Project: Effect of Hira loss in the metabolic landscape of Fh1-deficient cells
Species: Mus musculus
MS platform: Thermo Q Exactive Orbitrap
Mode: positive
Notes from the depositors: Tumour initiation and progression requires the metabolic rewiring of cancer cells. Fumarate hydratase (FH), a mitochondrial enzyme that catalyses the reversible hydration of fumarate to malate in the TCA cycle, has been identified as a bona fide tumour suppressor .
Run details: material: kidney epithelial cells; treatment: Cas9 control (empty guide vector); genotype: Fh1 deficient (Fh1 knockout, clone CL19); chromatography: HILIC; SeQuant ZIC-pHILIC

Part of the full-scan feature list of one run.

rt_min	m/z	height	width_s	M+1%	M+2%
8.69	506.205	5.1e5	18	-	-
8.69	168.069	5.0e5	22	-	-
8.69	445.665	4.2e5	8	-	-
8.69	133.061	3.9e5	15	-	-
8.69	203.052	3.7e5	16	-	-
8.69	147.168	3.3e5	9	-	-
8.69	447.690	3.1e5	15	-	-
8.69	601.193	3.1e5	9	-	-
8.69	596.091	2.9e5	15	-	-
8.69	126.091	2.9e5	17	-	-
8.71	215.094	1.9e6	79	-	-
8.71	120.070	1.7e6	15	13	-
8.71	212.081	1.7e6	29	-	-
8.71	120.061	1.4e6	14	-	-
8.71	602.188	9.0e5	21	-	-
8.71	578.273	6.8e5	59	-	-
8.71	84.044	6.3e5	15	-	-
8.71	380.173	6.3e5	37	-	-
8.71	391.101	5.8e5	21	-	-
8.71	124.999	5.8e5	6	-	-
8.71	236.081	5.1e5	15	-	-
8.71	400.143	4.9e5	10	-	-
8.71	505.221	4.3e5	20	-	-
8.71	126.103	4.1e5	6	-	-
8.71	336.147	4.0e5	25	-	-
8.71	487.279	3.1e5	7	-	-
8.73	385.153	4.8e5	14	-	-
8.73	358.196	3.3e5	17	-	-
8.75	212.078	9.3e5	32	-	-
8.75	212.114	6.4e5	14	-	-
8.75	468.140	3.9e5	15	-	-
8.77	90.091	2.3e6	83	-	-
8.77	88.076	1.9e6	14	-	-
8.77	212.109	1.5e6	21	-	-
8.77	447.159	1.2e6	32	-	-
8.77	296.065	1.1e6	10	-	-
8.77	128.070	4.9e5	10	-	-
8.77	394.188	4.5e5	17	-	-
8.77	468.171	3.6e5	13	-	-
8.77	212.125	3.4e5	17	-	-
8.77	130.159	3.4e5	9	-	-
8.77	129.102	3.3e5	18	-	-
8.77	86.095	3.1e5	6	-	-
8.77	344.227	3.1e5	18	-	-
8.77	212.176	2.9e5	10	-	-
8.78	438.178	4.4e5	33	-	-
8.78	702.266	3.7e5	7	-	-
8.78	261.159	3.0e5	12	-	-
8.78	177.069	2.7e5	13	-	-
8.80	258.091	9.2e5	13	-	-
8.80	386.146	3.8e5	21	-	-
8.82	570.178	4.5e5	6	-	-
8.82	178.122	3.7e5	10	-	-
8.82	486.279	2.6e5	6	-	-
8.84	402.143	8.7e5	17	-	-
8.84	212.117	5.1e5	31	-	-
8.84	224.185	2.9e5	40	-	-
8.84	117.066	2.7e5	8	-	-
8.86	236.149	6.0e5	15	-	-
8.86	111.055	5.4e5	20	-	-
8.86	88.112	4.9e5	38	-	-
8.86	484.105	2.8e5	6	-	-
8.86	300.201	2.7e5	6	-	-
8.86	200.173	2.1e5	8	-	-
8.88	213.112	2.9e5	8	-	-
8.88	174.992	2.9e5	10	-	-
8.88	432.279	2.4e5	14	-	-
8.90	98.983	6.8e5	10	-	-
8.90	260.171	5.8e5	9	-	-
8.94	212.087	2.4e6	9	-	-
8.94	86.060	1.3e6	12	-	-
8.94	146.081	5.7e5	14	-	-
8.94	310.113	5.3e5	10	-	-
8.94	126.018	4.6e5	12	-	-
8.94	316.161	4.6e5	8	-	-
8.94	136.087	3.9e5	12	-	-
8.94	345.187	3.4e5	6	-	-
8.96	247.140	1.7e6	12	-	-
8.96	114.055	6.3e5	5	-	-
8.96	196.064	4.4e5	8	-	-
8.98	143.048	2.2e6	10	-	-
8.98	88.076	1.5e6	24	-	-
8.98	127.021	8.4e5	9	-	-
8.98	349.117	8.0e5	17	-	-
8.98	276.195	5.2e5	12	-	-
8.98	215.102	5.0e5	6	-	-
8.98	235.154	4.7e5	9	-	-
8.98	337.109	4.5e5	7	-	-
8.98	135.101	3.8e5	3	-	-
9.00	376.050	1.2e6	6	-	-
9.00	108.011	7.2e5	9	-	-
9.00	253.032	6.9e5	7	-	-
9.02	126.027	7.5e5	9	-	-
9.02	501.065	6.7e5	6	-	-
9.03	332.146	6.0e5	10	-	-
9.05	215.069	2.0e6	7	-	-
9.05	132.086	2.0e6	10	-	-
9.05	131.082	1.6e6	13	-	-
9.07	127.019	3.6e5	9	-	-
9.09	418.052	6.7e5	7	-	-
9.11	115.050	1.2e6	9	-	-
9.11	72.055	9.2e5	7	-	-
9.13	87.079	1.1e6	6	-	-
9.13	258.154	1.0e6	8	-	-
9.15	98.983	2.0e6	7	-	-
9.15	600.266	1.8e6	10	-	-
9.15	325.154	1.1e6	10	-	-
9.17	285.110	1.8e6	15	-	-
9.17	646.282	1.6e6	8	-	-
9.17	364.080	8.3e5	14	-	-
9.19	166.062	3.7e5	23	-	-
9.21	523.198	2.3e6	12	13	-
9.21	305.084	1.4e6	5	-	-
9.21	391.184	8.1e5	10	-	-
9.23	98.983	1.5e6	6	-	-
9.23	772.314	1.1e6	5	-	-
9.23	440.061	1.1e6	14	-	-
9.23	794.296	1.0e6	6	-	-
9.23	726.299	7.9e5	9	-	-
9.23	627.173	3.0e5	7	-	-
9.25	258.136	1.8e6	15	-	-
9.25	71.073	1.5e6	13	-	-
9.25	748.282	1.5e6	8	-	-
9.26	86.096	1.4e6	15	-	-
9.26	386.168	8.2e5	8	-	-
9.26	71.071	5.0e5	18	-	-
9.26	506.205	2.6e5	10	-	-
9.28	258.218	7.4e5	13	-	-
9.28	428.215	4.5e5	9	-	-
9.30	296.065	1.2e6	12	-	-
9.30	702.266	1.1e6	8	24	-
9.30	195.122	4.9e5	8	-	-
9.32	340.153	1.7e6	9	-	-
9.32	149.023	6.8e5	23	-	-
9.32	313.175	5.2e5	22	-	-
9.32	116.070	3.8e5	6	-	-
9.34	323.174	1.2e6	24	-	-
9.34	111.117	6.5e5	23	-	-
9.34	171.149	5.6e5	26	-	-
9.34	140.011	4.2e5	15	-	-
9.36	394.188	3.1e5	15	-	-
9.36	102.091	3.0e5	12	-	-
9.36	611.183	2.5e5	23	-	-
9.38	344.227	3.0e5	7	-	-
9.38	468.171	2.6e5	5	-	-
9.40	332.005	5.3e5	17	-	-
9.40	136.087	4.0e5	26	-	-
9.40	100.076	3.3e5	22	-	-
9.40	248.169	2.6e5	5	-	-
9.40	225.123	2.5e5	16	-	-
9.42	92.016	8.1e5	12	-	-
9.42	165.113	8.1e5	29	-	-
9.42	196.080	3.9e5	17	-	-
9.42	657.254	3.8e5	16	-	-
9.42	350.120	3.8e5	16	-	-
9.42	198.124	3.8e5	22	-	-
9.42	246.134	2.6e5	9	-	-
9.42	331.153	2.6e5	8	-	-
9.42	99.055	2.5e5	13	-	-
9.42	383.204	2.5e5	19	-	-
9.42	658.248	2.3e5	10	-	-
9.44	88.076	1.7e6	10	-	-
9.44	212.078	8.6e5	30	-	-
9.44	446.167	7.8e5	19	-	-
9.44	290.134	5.8e5	10	-	-
9.44	225.134	5.3e5	22	-	-
9.44	236.073	5.2e5	17	-	-
9.44	375.198	4.3e5	8	-	-
9.44	447.160	4.3e5	8	-	-
9.44	228.123	4.0e5	21	-	-
9.44	332.185	3.8e5	19	-	-
9.44	92.071	2.8e5	9	-	-
9.44	161.092	2.8e5	14	-	-
9.44	136.062	2.7e5	10	-	-
9.44	166.086	2.6e5	7	-	-
9.44	212.014	2.5e5	14	-	-
9.44	151.053	2.5e5	5	-	-
9.46	402.143	1.2e6	23	20	-
9.46	157.074	1.0e6	19	-	-
9.46	217.129	8.9e5	10	-	-
9.46	195.088	8.1e5	23	-	-
9.46	231.133	7.0e5	27	-	-
9.46	286.201	3.7e5	15	-	-
9.46	244.118	3.6e5	19	-	-
9.46	554.184	3.5e5	8	-	-
9.46	353.206	3.4e5	14	-	-
9.46	117.066	3.3e5	19	-	-
9.46	217.107	3.3e5	22	-	-
9.46	229.118	3.2e5	7	-	-
9.46	422.183	3.2e5	17	-	-
9.46	240.170	3.0e5	5	-	-
9.46	177.054	2.9e5	7	-	-
9.46	96.064	2.8e5	8	-	-
9.46	190.957	2.7e5	20	-	-
9.46	101.060	2.6e5	13	-	-
9.46	137.115	2.5e5	7	-	-
9.46	199.180	2.4e5	13	-	-
9.46	224.185	2.3e5	12	-	-
9.46	237.169	2.1e5	12	-	-
9.46	223.096	2.0e5	15	-	-
9.46	190.050	2.0e5	8	-	-
9.46	227.139	1.9e5	13	-	-
9.48	178.059	5.7e5	13	-	-
9.48	230.140	3.1e5	14	-	-
9.48	299.161	2.5e5	12	-	-
9.48	130.159	2.3e5	19	-	-
9.48	426.181	1.9e5	14	-	-
9.50	578.273	4.5e5	21	24	-
9.50	245.149	3.1e5	22	-	-
9.50	128.082	2.9e5	19	-	-
9.50	144.065	2.7e5	13	-	-
9.50	349.153	2.5e5	13	-	-
9.50	289.139	2.2e5	13	-	-
9.50	117.091	2.0e5	19	-	-
9.52	86.060	1.1e6	20	-	-
9.52	339.620	4.1e5	20	-	-
9.52	168.113	3.6e5	12	-	-
9.52	190.117	3.3e5	14	-	-
9.52	89.071	3.3e5	14	-	-
9.52	243.137	3.0e5	8	-	-
9.52	141.066	3.0e5	13	-	-
9.52	149.117	2.5e5	10	-	-
9.52	243.149	2.2e5	9	-	-
9.52	360.047	2.1e5	9	-	-
9.52	358.049	2.0e5	10	-	-
9.52	368.257	1.9e5	15	-	-
9.54	382.200	1.2e6	21	-	-
9.54	257.149	1.2e6	29	-	-
9.54	401.247	5.1e5	24	-	-
9.54	141.113	4.8e5	22	-	-
9.54	156.082	4.6e5	14	-	-
9.54	174.992	4.1e5	8	-	-
9.54	170.092	3.5e5	19	-	-
9.54	226.107	3.3e5	15	-	-
9.54	288.143	3.1e5	22	-	-
9.54	405.199	3.1e5	10	-	-
9.54	127.086	3.1e5	14	-	-
9.54	391.283	3.1e5	16	-	-
9.54	156.138	3.0e5	14	-	-
9.54	401.194	2.7e5	6	-	-
9.54	169.097	2.6e5	21	-	-
9.54	235.154	2.6e5	12	-	-
9.54	135.101	2.5e5	19	-	-
9.54	165.102	2.5e5	9	-	-
9.54	86.096	2.4e5	10	-	-
9.54	102.068	2.3e5	5	-	-
9.54	285.147	2.2e5	9	-	-
9.54	213.112	2.2e5	14	-	-
9.54	205.037	2.2e5	8	-	-
9.54	112.076	2.0e5	17	-	-
9.54	554.733	2.0e5	6	-	-
9.54	317.154	2.0e5	14	-	-
9.54	224.092	2.0e5	8	-	-
9.54	120.081	2.0e5	7	-	-
9.54	115.050	1.9e5	6	-	-
9.54	262.143	1.9e5	13	-	-
9.54	163.053	1.9e5	20	-	-
9.54	416.225	1.9e5	9	-	-
9.54	202.179	1.9e5	10	-	-
9.56	114.091	1.4e6	67	13	-
9.56	212.081	1.4e6	26	-	-
9.56	190.107	1.1e6	28	-	-
9.56	187.107	1.0e6	24	-	-
9.56	156.083	6.2e5	17	-	-
9.56	276.195	6.2e5	23	-	-
9.56	111.055	5.6e5	24	-	-
9.56	365.206	5.6e5	22	-	-
9.56	186.221	5.0e5	14	-	-
9.56	332.999	4.6e5	19	-	-
9.56	305.251	4.4e5	22	-	-
9.56	156.071	3.9e5	13	-	-
9.56	139.050	3.7e5	21	-	-
9.56	128.070	3.5e5	16	-	-
9.56	298.096	3.4e5	14	-	-
9.56	138.066	3.1e5	17	-	-
9.56	684.201	2.7e5	24	-	-
9.56	297.159	2.7e5	19	-	-
9.56	336.180	2.7e5	5	-	-
9.56	331.201	2.4e5	12	-	-
9.56	94.065	2.2e5	12	-	-
9.56	162.043	2.2e5	21	-	-
9.56	372.065	2.2e5	12	-	-
9.56	300.194	2.2e5	14	-	-
9.56	180.102	2.1e5	13	-	-
9.56	106.086	2.1e5	8	-	-
9.56	190.097	2.1e5	10	-	-
9.56	328.201	2.0e5	7	-	-
9.56	664.114	2.0e5	12	-	-
9.57	88.076	1.9e6	22	-	-
9.57	172.116	1.8e6	28	-	-
9.57	146.980	1.5e6	22	-	-
9.57	328.011	1.4e6	27	-	-
9.57	239.138	1.3e6	23	16	-
9.57	241.154	1.1e6	23	-	-
9.57	132.102	5.8e5	28	-	-
9.57	167.101	5.4e5	19	-	-
9.57	168.069	4.6e5	17	-	-
9.57	231.123	4.6e5	20	-	-
9.57	384.220	4.3e5	15	-	-
9.57	344.034	4.2e5	28	-	-
9.57	88.112	4.2e5	17	-	-
9.57	185.092	3.5e5	5	-	-
9.57	140.011	3.5e5	6	-	-
9.57	275.103	3.3e5	22	-	-
9.57	193.133	3.1e5	14	-	-
9.57	198.113	2.8e5	8	-	-
9.57	261.159	2.6e5	5	-	-
9.57	385.196	2.6e5	14	-	-
9.57	486.280	2.4e5	9	-	-
9.57	232.117	2.3e5	13	-	-
9.57	191.128	2.2e5	10	-	-
9.57	184.097	2.1e5	5	-	-
9.57	317.170	2.0e5	9	-	-
9.57	248.169	2.0e5	5	-	-
9.57	357.252	2.0e5	13	-	-
9.59	330.008	1.3e6	28	-	-
9.59	425.177	9.7e5	26	-	-
9.59	212.111	8.5e5	19	-	-
9.59	146.092	6.8e5	9	-	-
9.59	279.159	6.7e5	24	-	-
9.59	98.984	5.5e5	19	-	-
9.59	215.102	4.4e5	17	-	-
9.59	346.031	4.4e5	26	-	-
9.59	188.958	3.6e5	14	-	-
9.59	116.070	3.5e5	17	-	-
9.59	130.086	3.5e5	10	-	-
9.59	447.691	2.8e5	6	-	-
9.59	218.102	2.7e5	8	-	-
9.59	312.158	2.6e5	16	-	-
9.59	121.069	2.2e5	3	-	-
9.61	102.128	1.2e6	35	12	-
9.61	123.055	8.5e5	23	-	-
9.61	207.124	8.4e5	24	-	-
9.61	380.173	4.6e5	32	-	-
9.61	151.096	4.4e5	13	-	-
9.61	189.123	4.3e5	8	-	-
9.61	142.086	3.9e5	16	-	-
9.61	438.178	3.5e5	8	-	-
9.61	221.138	3.2e5	12	-	-
9.61	364.702	2.9e5	7	-	-
9.61	191.040	2.9e5	6	-	-
9.63	270.148	1.5e6	26	-	-
9.63	656.251	1.5e6	22	-	-
9.63	183.078	3.4e5	20	-	-
9.63	634.269	2.9e5	5	-	-
9.65	235.080	8.7e5	20	-	-
9.65	158.154	4.9e5	23	-	-
9.65	505.221	3.4e5	23	-	-
9.65	461.138	3.4e5	19	-	-
9.67	136.021	4.8e5	22	-	-
9.69	275.258	2.4e5	21	-	-
9.71	360.159	2.1e6	16	-	-
9.71	130.042	1.4e6	13	-	-
9.71	85.052	7.4e5	9	-	-
9.73	147.067	2.3e6	13	-	-
9.73	293.145	1.5e6	16	-	-
9.73	147.088	1.2e6	6	-	-
9.73	340.153	1.1e6	9	-	-
9.73	130.032	7.4e5	8	-	-
9.73	75.031	6.0e5	6	-	-
9.73	129.102	3.1e5	23	-	-
9.75	112.039	2.6e5	21	-	-
9.77	151.048	9.1e5	17	-	-
9.77	152.032	6.5e5	17	-	-
9.77	85.028	6.0e5	6	-	-
9.79	89.540	2.7e5	15	-	-
9.82	147.086	1.5e6	16	-	-
9.82	130.057	1.2e6	6	-	-
9.82	130.060	8.6e5	9	-	-
9.82	185.032	8.3e5	15	-	-
9.82	147.122	4.9e5	7	-	-
9.84	81.045	8.2e5	22	-	-
9.84	117.066	5.0e5	8	-	-
9.84	615.260	2.3e5	14	-	-
9.86	405.171	5.7e5	7	-	-
9.88	178.134	3.4e5	6	-	-
9.88	316.126	1.9e5	10	-	-
9.90	380.145	6.5e5	9	-	-
9.90	286.150	4.8e5	8	-	-
9.90	131.081	4.6e5	9	-	-
9.90	98.983	4.3e5	16	-	-
9.90	343.164	3.2e5	12	-	-
9.92	212.075	8.8e5	38	-	-
9.92	114.066	6.3e5	7	-	-
9.92	416.055	5.2e5	8	-	-
9.92	418.052	4.9e5	7	-	-
9.92	72.045	4.8e5	7	-	-
9.92	315.127	4.5e5	10	-	-
9.92	190.118	4.1e5	7	-	-
9.92	280.121	3.8e5	6	-	-
9.92	224.185	3.1e5	7	-	-
9.94	88.076	1.8e6	19	-	-
9.94	102.128	1.3e6	43	-	-
9.94	205.143	4.4e5	6	-	-
9.94	80.049	4.1e5	20	-	-
9.94	657.254	3.5e5	8	-	-
9.94	191.040	3.2e5	9	-	-
9.94	438.178	3.2e5	8	-	-
9.94	122.096	2.9e5	3	-	-
9.94	112.076	2.9e5	9	-	-
